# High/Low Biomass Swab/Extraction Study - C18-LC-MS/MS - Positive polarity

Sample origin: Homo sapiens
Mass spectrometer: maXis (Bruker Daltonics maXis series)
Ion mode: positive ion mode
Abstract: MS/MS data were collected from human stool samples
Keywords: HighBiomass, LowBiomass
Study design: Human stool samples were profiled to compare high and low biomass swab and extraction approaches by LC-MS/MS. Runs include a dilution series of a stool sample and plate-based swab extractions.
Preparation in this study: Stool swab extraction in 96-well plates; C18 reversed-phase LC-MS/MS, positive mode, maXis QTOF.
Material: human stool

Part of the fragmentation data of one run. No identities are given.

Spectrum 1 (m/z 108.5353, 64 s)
strong (>30%): 87.0014 97.0283 97.9884 98.0061

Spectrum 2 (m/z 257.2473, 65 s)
strong (>30%): 89.0616 98.9848 117.0926 119.0911 129.0910 163.1479 187.1218 214.8636 216.0502 219.2190 223.1101 233.1149 241.1544 257.2508

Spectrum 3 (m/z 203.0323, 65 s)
strong (>30%): 84.9559 85.1026 101.0581 116.0022 121.9745 130.0891 143.9972 157.0378 160.9889 162.0056 176.9720 179.1182 186.9206 186.9547

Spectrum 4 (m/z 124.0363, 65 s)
strong (>30%): 100.0320 102.0324 104.0323 107.0737 109.0392 121.9218

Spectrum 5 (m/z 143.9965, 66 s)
strong (>30%): 84.9594 102.9724 103.0511 103.0794 125.9850 143.9973
medium (5-30%): 90.9024 104.0120 126.9651

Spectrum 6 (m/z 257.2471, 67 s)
strong (>30%): 97.0636 104.9367 105.0406 109.1015 111.0288 135.1073 176.9350 186.9995 187.9223 195.0282 199.9877 212.9677 239.1476 257.2507

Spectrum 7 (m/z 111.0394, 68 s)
strong (>30%): 79.0177 87.0023 88.0028 88.0224 97.0291 99.0098 100.0154 100.0327
medium (5-30%): 80.0160 83.0082 84.9614 88.9510 96.0049

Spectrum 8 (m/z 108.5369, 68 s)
strong (>30%): 78.0032 87.0004 88.0196 95.0081 97.0284 98.0179 99.9505 107.0244

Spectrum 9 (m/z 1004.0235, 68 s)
strong (>30%): 463.9630 807.9156 943.9933 944.9936
medium (5-30%): 395.3754 435.8301 646.0005 692.8035 777.1221 805.8712 870.7637 889.6863 922.0301 923.0110

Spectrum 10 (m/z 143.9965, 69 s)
strong (>30%): 84.9584 102.0364 102.9725 103.0512 110.0526 122.0196 125.9864 127.0324 143.9984
medium (5-30%): 84.9747 97.9924 99.0481 109.0289 116.9701

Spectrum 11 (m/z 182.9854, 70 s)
strong (>30%): 113.9629 141.9576 159.9683
medium (5-30%): 85.8765 87.1080 97.9688 115.9766 117.0711 123.9654 144.0008 161.0218 162.0629 164.9688 172.9512

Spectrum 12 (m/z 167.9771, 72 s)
strong (>30%): 79.9484 84.9606 96.8639 98.9591 102.9724 125.0547 125.9855 131.9301 144.0004 144.9605 147.0539 149.9679 162.0056 167.9778

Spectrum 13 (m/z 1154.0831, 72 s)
strong (>30%): 233.0780
medium (5-30%): 146.8129 337.2616 543.9572 564.2207 593.2218 780.9230 852.5435 852.9789 908.2247 925.7020 994.0835 1006.0168 1056.4967

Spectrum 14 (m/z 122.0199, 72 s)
strong (>30%): 79.0179 102.0312 102.9684 104.0080 111.0414 122.0185
medium (5-30%): 103.0148 103.0673

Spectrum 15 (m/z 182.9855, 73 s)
strong (>30%): 84.9596 86.1014 97.9670 97.9884 101.9942 113.9615 123.0815 131.9735 141.9591 154.0598 159.0659 159.9702 161.9708 180.1041

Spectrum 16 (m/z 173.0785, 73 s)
strong (>30%): 84.9600 87.0449 110.0088 114.0892 114.9959 115.9552 127.0772 130.9682 132.0031 143.9936 150.0127 155.1073 160.0267 173.0768

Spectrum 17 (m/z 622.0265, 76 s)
strong (>30%): 622.0295
medium (5-30%): 229.9217 267.9460 279.0523 309.9432 332.9307 338.1751 372.9668 393.9850 395.4702 486.4815 515.3937 524.4377 583.0772

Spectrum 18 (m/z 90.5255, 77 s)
strong (>30%): 79.0178 88.0234
medium (5-30%): 88.0626
weak (<5%): 80.0285

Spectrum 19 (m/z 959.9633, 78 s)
strong (>30%): 959.9677
medium (5-30%): 107.9686 365.3197 617.0787 668.4933 753.3854 792.3269 810.5460 815.2452 826.0038 880.6602 892.0544 922.0104 957.9905

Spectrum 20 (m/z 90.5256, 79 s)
strong (>30%): 79.0180 88.0209
medium (5-30%): 79.0479 87.0023

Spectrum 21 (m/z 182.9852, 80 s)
strong (>30%): 97.9669 141.9581
medium (5-30%): 85.0604 97.9856 100.9328 105.0345 113.9630 141.9823 142.9790 143.9960 155.0831 159.9686 159.9940 160.9784

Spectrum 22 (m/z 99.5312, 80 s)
strong (>30%): 88.0226 97.0278

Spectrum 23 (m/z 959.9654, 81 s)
strong (>30%): 396.7918 448.4887 449.9467 451.9986 588.8958 793.6700 825.9623 958.0111 959.9621
medium (5-30%): 342.9263 547.0870 623.0241 677.9580 751.9448

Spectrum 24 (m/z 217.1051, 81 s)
strong (>30%): 188.0504 217.1041
medium (5-30%): 91.0541 133.0331 137.0904 147.0828 158.0110 161.0066 176.0080 179.0065 185.0092 194.9451 201.1082 206.0498

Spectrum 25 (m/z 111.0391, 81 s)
strong (>30%): 79.0161 87.0031 88.0234 90.0079 93.0685 96.0048 97.0284 99.0115 102.0344
medium (5-30%): 100.0340

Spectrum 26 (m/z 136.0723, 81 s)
strong (>30%): 95.0275 115.0385 126.9786 136.0756
medium (5-30%): 113.0343 125.0102

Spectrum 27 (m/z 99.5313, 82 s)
strong (>30%): 79.0020 79.0214 81.9591 82.0185 88.0085 88.0225 97.0277

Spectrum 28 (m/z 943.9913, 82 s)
strong (>30%): 943.9912
medium (5-30%): 331.0470 347.9111 413.8222 441.7607 479.9478 641.3801 724.5901 786.5728 848.9831 857.0254 882.3598 896.3347 923.1151

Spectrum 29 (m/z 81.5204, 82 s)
strong (>30%): 79.0174

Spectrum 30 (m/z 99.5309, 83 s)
strong (>30%): 77.9996 79.0161 87.0036 88.0188 91.0296 96.0049 97.0284

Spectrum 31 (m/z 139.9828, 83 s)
strong (>30%): 139.9829
medium (5-30%): 80.9471 81.9465 82.0230 98.9571 98.9767 100.9488 111.0582 111.9694 116.0001 116.9693 120.0238 121.0628 121.9735

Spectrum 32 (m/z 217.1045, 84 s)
strong (>30%): 217.1030
medium (5-30%): 95.0837 97.0245 138.9122 139.9875 141.1000 164.0609 176.9324 187.9278 190.1420 194.9431 200.1564 207.0585 213.1564

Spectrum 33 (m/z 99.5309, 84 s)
strong (>30%): 82.0131 88.0215 97.0293

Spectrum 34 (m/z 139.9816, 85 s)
strong (>30%): 117.9634 121.9740 139.9807
medium (5-30%): 79.9502 97.9609 98.9542 98.9987 102.9704 106.0558 107.9933 113.8538 120.0107 126.9606 138.0208

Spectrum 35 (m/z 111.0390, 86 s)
strong (>30%): 79.0161 84.9431 87.0046 88.0250 96.0107 97.0319 97.0460 97.9943 99.0097 106.0332

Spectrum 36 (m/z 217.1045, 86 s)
strong (>30%): 160.9864 194.9477 217.1039
medium (5-30%): 105.0284 135.1143 141.0032 141.0504 158.0835 158.9922 170.0118 182.0250 195.0504 195.9566 197.0380

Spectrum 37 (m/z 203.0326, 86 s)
strong (>30%): 84.9623 130.0855 139.9946 142.9790 143.9973 146.0310 148.0188 158.0860 160.9899 162.0058 173.1447 177.9812 178.9879 201.0237

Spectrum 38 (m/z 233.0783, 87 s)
strong (>30%): 209.0630 233.0817
medium (5-30%): 112.9920 131.0956 145.0140 145.9949 150.9685 161.0191 172.0933 174.1008 191.1328 197.0519 214.9189 229.0770

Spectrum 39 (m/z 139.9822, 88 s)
strong (>30%): 81.9465 82.9412 84.9614 97.0616 98.9582 98.9729 115.9680 120.9731 121.9712 126.0438 126.9561 139.9817
medium (5-30%): 116.9674 117.9634

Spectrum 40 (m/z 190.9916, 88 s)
strong (>30%): 110.9785 121.9701 130.0891 149.9565 151.9766 167.9760 170.0610
medium (5-30%): 125.9903 128.9442 144.0013 162.9879 168.9752 172.9511 189.1261

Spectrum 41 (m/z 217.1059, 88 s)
strong (>30%): 217.1036
medium (5-30%): 115.9787 127.1511 134.9363 138.8442 158.9244 160.9964 163.9030 177.9308 183.0968 192.9485 194.9458 199.0272 199.1001

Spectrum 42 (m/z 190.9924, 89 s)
strong (>30%): 116.9678 149.9662 167.9778
medium (5-30%): 100.9887 104.9814 120.9774 125.9860 126.9487 130.0876 139.9787 143.9977 144.9973 150.0635 155.0385

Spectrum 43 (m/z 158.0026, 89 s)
strong (>30%): 95.0856 106.9894 114.9724 116.9786 125.0013 139.0504 139.9615 139.9817 140.9465 140.9795 143.9863 146.9598 148.0537
medium (5-30%): 108.0635

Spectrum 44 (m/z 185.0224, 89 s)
strong (>30%): 84.9577 95.0042 113.9620 125.9879 126.0058 137.0973 137.9834 143.9577 143.9965 145.0140 159.9839 161.9666 162.0083 178.9984

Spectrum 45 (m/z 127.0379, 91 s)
strong (>30%): 84.9604 89.9985 108.9873 110.0109 116.0258 116.9678 124.0517 127.0368

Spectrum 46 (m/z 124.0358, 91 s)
strong (>30%): 82.0275 88.0232 100.0351 106.9935 121.0365

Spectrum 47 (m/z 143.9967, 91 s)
strong (>30%): 84.9591 124.9858 143.9979
medium (5-30%): 91.9403 98.0603 108.9416 111.0414 122.0260 125.9877 126.9494 127.0346 127.0794 132.0283 134.0463

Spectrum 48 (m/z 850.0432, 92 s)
strong (>30%): 808.0005 850.0432
medium (5-30%): 241.9579 248.9192 287.9566 319.9385 321.8225 359.9470 431.9463 690.7953 799.7982 808.1584 808.9998 809.9907

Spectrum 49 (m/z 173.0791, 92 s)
strong (>30%): 99.0026 100.0459 110.0078 112.9751 114.0923 132.0030 132.1380 133.0079 141.0504 144.0031 149.9564 173.0780
medium (5-30%): 113.0871 115.9701

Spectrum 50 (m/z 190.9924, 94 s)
strong (>30%): 116.9647 130.0902 139.9869 144.0008 145.0213 148.9915 149.9677 154.0376 154.9767 166.9897 167.9775
medium (5-30%): 84.9596 87.0398 168.9861

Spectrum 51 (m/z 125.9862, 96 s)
strong (>30%): 84.9599 94.0262 102.9705 109.0351 116.0066
medium (5-30%): 103.0209 104.0304 107.0800 110.9755 114.0385 125.9867

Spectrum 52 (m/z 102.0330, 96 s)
strong (>30%): 79.0178 88.0241 91.0257 97.0274
medium (5-30%): 88.9323 100.0380
weak (<5%): 80.9203

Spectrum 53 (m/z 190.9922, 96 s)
strong (>30%): 80.9525 87.0431 105.9637 126.9540 130.0862 148.9794 149.9371 149.9648 149.9846 163.0261 167.9767 176.9748 183.0459 190.9923

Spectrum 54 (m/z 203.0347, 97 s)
strong (>30%): 87.0450 101.0548 121.0979 123.1235 142.9910 143.9980 162.0089 166.9795 171.8652 182.9813 186.9643
medium (5-30%): 126.9831 163.0045 183.1669

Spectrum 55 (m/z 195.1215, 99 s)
strong (>30%): 82.0384 108.9811 109.0268 110.0068 125.0236 127.1153 136.0725 144.9639 150.0125 152.9612 176.9563 176.9775 184.9769 195.1215

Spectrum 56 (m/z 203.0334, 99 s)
strong (>30%): 100.0002 121.0694 125.0592 141.0505 143.9952 158.0086 162.0069 163.9336 173.9882 184.1207 185.1121 198.1476
medium (5-30%): 153.9562 187.1301

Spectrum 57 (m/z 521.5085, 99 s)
strong (>30%): 249.0009 266.2207 297.8239 319.9316 384.8439 401.2520 404.4844 422.7271 458.3402 463.5007 472.9221 498.4952 507.5011 508.9866

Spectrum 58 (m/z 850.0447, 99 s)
strong (>30%): 807.9913 809.0051 850.0435
medium (5-30%): 194.0051 282.0161 319.9530 451.9524 471.9757 497.9589 543.9529 563.9541 581.0292 583.9611 676.0021

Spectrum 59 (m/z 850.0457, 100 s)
strong (>30%): 275.9853 563.9624 607.6176 807.9951 850.0413
medium (5-30%): 129.8240 227.9320 360.9209 458.4976 489.8860 588.1338 750.6263 751.1111 809.0182

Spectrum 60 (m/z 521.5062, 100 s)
strong (>30%): 166.0225 188.9130 247.9290 250.9120 337.0974 345.3828 345.9706 367.0468 403.8767 423.2545 462.9828 498.5004 500.4985 507.4894
